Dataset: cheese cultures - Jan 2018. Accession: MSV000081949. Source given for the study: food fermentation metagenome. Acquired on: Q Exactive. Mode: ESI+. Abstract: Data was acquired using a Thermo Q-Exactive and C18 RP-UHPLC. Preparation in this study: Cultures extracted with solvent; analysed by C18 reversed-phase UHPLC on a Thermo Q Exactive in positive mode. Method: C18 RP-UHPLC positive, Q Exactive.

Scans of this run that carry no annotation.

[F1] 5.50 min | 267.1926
185.8179  93
220.9067  164
267.1931  999

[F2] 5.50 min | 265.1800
54.0089  46
168.8153  66
207.1354  382
265.1770  999

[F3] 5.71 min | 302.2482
84.9597  226
102.9704  30
108.1182  22
112.9207  23
121.0777  24
156.1339  21
158.8692  25
159.0652  43
204.1747  505
205.1782  39
232.2054  42
237.9081  253
238.8755  30
256.8817  170
302.2473  999

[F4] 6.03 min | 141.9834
56.9653  96
70.0128  192
79.0181  999
88.0232  497
118.9674  87
120.0236  66

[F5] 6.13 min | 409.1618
80.9481  165
87.9284  46
90.9769  82
116.8803  42
409.1624  999

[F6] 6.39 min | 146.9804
64.9276  164
64.9550  39
83.0131  46
92.0183  32
105.9538  110
122.0192  47
123.9644  999
124.0149  291
142.0256  33
146.9803  75

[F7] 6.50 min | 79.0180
52.0187  37
56.9652  31
61.0111  243
62.0189  57
62.9903  26
63.9981  663
79.0214  999

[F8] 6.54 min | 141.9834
56.9653  93
70.0128  198
79.0180  999
88.0232  489
118.9674  97
120.0236  33

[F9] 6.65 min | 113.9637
62.0242  50
71.0294  999
72.9374  261
80.0346  222
90.9477  88
91.0010  32
94.0451  31
100.0242  47
113.9637  39

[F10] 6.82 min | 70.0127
68.8793  9
69.0450  999
70.0290  452
70.0482  79
70.0655  132

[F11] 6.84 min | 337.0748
80.9478  49
84.9594  45
113.9694  33
147.9615  31
186.9221  31
204.9335  33
232.9280  308
250.9382  163
299.0617  41
337.0717  999

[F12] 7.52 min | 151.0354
70.9421  141
70.9581  199
71.9405  168
71.9521  251
78.9989  50
88.0043  999
88.9685  91
89.0019  703
90.0007  65
97.0095  579
98.0072  459
100.0141  201
101.0113  162
110.0711  71
111.0201  371
111.9683  280
111.9842  112
112.0179  304
112.9666  153
115.9640  255
117.9594  191
124.0872  52
129.9789  90
130.9773  61
133.9747  141
135.9700  102
138.9800  110
140.9753  58

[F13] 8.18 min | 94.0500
53.9979  188
54.0344  156
71.0294  999
72.0281  54
80.0346  215

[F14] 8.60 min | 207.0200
84.9597  63
115.9640  999
116.9727  37
133.9745  350
156.9906  102
165.9908  78
184.0014  131

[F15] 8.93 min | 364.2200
251.0824  97
253.0976  79
265.0971  999
266.0998  129
364.2153  243

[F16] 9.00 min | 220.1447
72.9374  42
90.9477  31
113.9635  187
131.9742  77
137.1075  33
137.9227  280
138.9587  324
155.9335  516
155.9742  86
156.9695  999
160.0873  79
177.1142  42
178.0970  33
178.1106  36
178.9493  134
179.9854  100
220.1438  167

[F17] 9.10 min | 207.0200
115.9640  999
116.9724  44
133.9746  327
156.9907  104
165.9909  68
184.0015  119

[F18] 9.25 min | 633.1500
73.0469  284
75.9071  40
89.9524  38
91.0576  494
93.0543  157
114.0735  59
167.0559  50
186.2112  37
223.0633  83
224.0637  62
225.0618  89
226.0438  61
286.0087  50
287.0070  96
288.0054  51
299.0596  53
301.0585  67
355.0728  47
357.0691  304
358.0683  230
359.0658  238
360.2246  42
374.0994  60
601.0432  48
612.2992  54
633.1502  999

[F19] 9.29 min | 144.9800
62.9294  189
103.9556  119
121.9661  999
144.9821  122

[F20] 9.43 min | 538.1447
91.0574  142
120.1553  30
149.0450  57
167.0559  145
223.0429  54
223.0638  879
224.0645  111
225.0431  420
226.0416  37
227.0228  47
281.0505  133
281.2943  63
282.2784  293
283.2828  93
299.0616  999
299.0961  41
300.0617  125
418.9928  55

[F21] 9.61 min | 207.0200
115.9641  999
116.9727  38
133.9746  353
156.9907  108
165.1135  43
165.9910  70
184.0016  127

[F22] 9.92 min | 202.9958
111.9686  256
117.9591  402
119.9569  330
121.0425  409
121.0758  999
134.0706  332
144.0816  290
153.0732  271
161.0827  473
162.1026  571
175.0990  293
186.1021  532
190.8938  265

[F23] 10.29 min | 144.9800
62.9294  171
103.9555  116
121.9661  999
144.9820  135

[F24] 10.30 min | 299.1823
71.9562  19
90.9767  42
156.8854  21
162.9979  109
216.1142  24
253.1780  106
299.1824  999

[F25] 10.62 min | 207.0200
115.9641  999
116.9727  42
133.9746  372
156.9908  111
165.1137  56
165.9909  82
184.0015  140

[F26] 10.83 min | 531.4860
52.9038  40
90.9764  303
158.9648  95
226.9520  95
366.4385  45
477.2615  44
531.4863  999

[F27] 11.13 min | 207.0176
115.9641  999
116.9730  32
133.9746  360
156.9907  118
165.1135  51
165.9910  73
184.0016  144

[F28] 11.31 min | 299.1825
117.9072  21
148.9476  29
162.9977  123
253.1771  118
255.1313  26
299.1823  999

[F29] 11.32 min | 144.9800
62.9294  179
103.9555  115
121.9661  999
144.9821  121

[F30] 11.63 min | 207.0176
115.9641  999
116.9727  40
133.9746  369
156.9908  119
165.1134  44
165.9910  92
184.0017  164

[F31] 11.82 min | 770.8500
90.9766  417
158.9642  535
226.9516  999
294.9382  43
362.9268  182
430.9149  54

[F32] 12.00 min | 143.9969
56.9652  123
70.0128  260
79.0180  999
84.9597  79
88.0231  323
121.9661  127
122.0192  148

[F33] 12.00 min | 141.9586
56.9653  90
70.0128  232
79.0180  999
88.0232  385
118.9673  72
120.0235  36

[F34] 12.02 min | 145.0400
62.9294  92
81.0145  121
84.9598  40
90.0196  72
97.0076  71
103.9555  56
121.9661  537
122.0192  999

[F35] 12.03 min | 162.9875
80.9309  32
82.0139  188
84.9596  34
100.0244  999
113.9637  37
116.9661  48
118.0349  346
121.9576  155
122.0712  42
123.0403  113
139.9682  37
139.9821  166
140.0297  310
140.9723  79
141.0508  41

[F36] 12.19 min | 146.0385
55.9348  130
64.9276  158
64.9551  47
70.9582  49
72.9375  33
87.9448  37
88.9525  71
88.9684  146
97.0076  179
105.9541  155
120.0238  61
122.0192  142
123.0229  68
123.9644  999
124.0149  454
128.9507  478
130.0082  49
142.0257  50

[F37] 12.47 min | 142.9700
56.9652  42
70.0129  64
78.9971  43
79.0180  420
84.9598  702
88.0232  244
97.0076  186
102.0129  76
102.9702  141
120.0236  999
120.9807  52
142.9669  32

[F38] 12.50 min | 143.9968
56.9652  36
78.9971  36
79.0180  151
84.9598  999
88.0232  79
97.0076  132
102.0129  39
102.9702  179
120.0235  448
120.9808  80
121.9661  72
122.0192  659
